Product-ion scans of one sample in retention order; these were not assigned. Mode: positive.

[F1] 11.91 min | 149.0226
strong (>30%): 121.0315 116.9966
medium (5-30%): 107.0999 119.0730 131.0735 105.1378
weak (<5%): 85.0581 135.1448 122.0856 133.1500

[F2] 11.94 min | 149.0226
strong (>30%): 116.9925 120.9979
medium (5-30%): 118.9709 107.0647 93.0620 131.0646 85.0317 128.8807 132.9261
weak (<5%): 105.0496 122.1512 135.1004 115.0060

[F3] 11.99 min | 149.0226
strong (>30%): 117.0395 121.0481
medium (5-30%): 118.9757 107.1471 93.0968 131.1345 105.1306 122.1160 131.9816 85.0256
weak (<5%): 145.0602 135.1308 147.1513

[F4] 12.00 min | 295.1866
strong (>30%): 277.2324 232.8725 183.0480
medium (5-30%): 263.2928 265.1631 251.0420 249.2723 264.2849 267.2148 222.9881 171.0990 218.8225 238.2423 259.3112 235.1502 250.2220
weak (<5%): 276.2116 266.2766 253.2653 252.1985 149.0162 234.0117

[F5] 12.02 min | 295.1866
strong (>30%): 277.2397 232.8767 183.0362
medium (5-30%): 265.0645 267.1624 235.2438 259.2668 223.1208 251.1372 237.2274 253.2206 234.0343
weak (<5%): 245.2957 249.2141 279.2692 264.3080 266.1649 219.0121 211.1300 165.1792 280.2384 217.2359

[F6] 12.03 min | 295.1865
strong (>30%): 183.0392 232.8953 277.3087
medium (5-30%): 263.3038 265.0735 250.7878 253.2922 259.3078 237.2806 233.7975
weak (<5%): 280.1291 235.2780 278.3170 262.1076 222.9960 252.1939 264.2328 149.1388 238.1319 135.1687 239.2270 171.1823

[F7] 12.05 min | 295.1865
strong (>30%): 183.0215 232.9551 277.2984
medium (5-30%): 263.3264 265.0669 259.2376 267.1849
weak (<5%): 251.1585 253.1681 249.2649 175.2166 223.0878 252.1025 234.0826 266.0847 161.1905 181.1406 135.1535

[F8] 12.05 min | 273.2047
strong (>30%): 161.1172 143.1185
medium (5-30%): 241.2231
weak (<5%): 129.0904 255.2736 111.1332

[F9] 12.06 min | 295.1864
strong (>30%): 183.0793 232.8899 277.3151
medium (5-30%): 263.1815 265.1897
weak (<5%): 259.2433 238.1700 267.2503 264.1284 237.2686 251.1377 248.8384 171.1268 223.0533 233.8560

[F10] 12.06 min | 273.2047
strong (>30%): 161.0665 143.0579
medium (5-30%): 241.1692 129.0391
weak (<5%): 111.0419 255.3033

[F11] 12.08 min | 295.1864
strong (>30%): 183.0272 233.0411
medium (5-30%): 277.3410 265.2600 250.9868 267.1790
weak (<5%): 279.3101 266.1459 286.8314 169.1538 250.1743 219.0594 240.2697 253.1862 262.7249 235.2838

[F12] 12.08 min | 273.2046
strong (>30%): 161.0962 143.0976
medium (5-30%): 241.1613 129.1136
weak (<5%): 111.1170 255.1892

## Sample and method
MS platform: LTQ Orbitrap Velos (Thermo Scientific)
Run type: pooled QC
Data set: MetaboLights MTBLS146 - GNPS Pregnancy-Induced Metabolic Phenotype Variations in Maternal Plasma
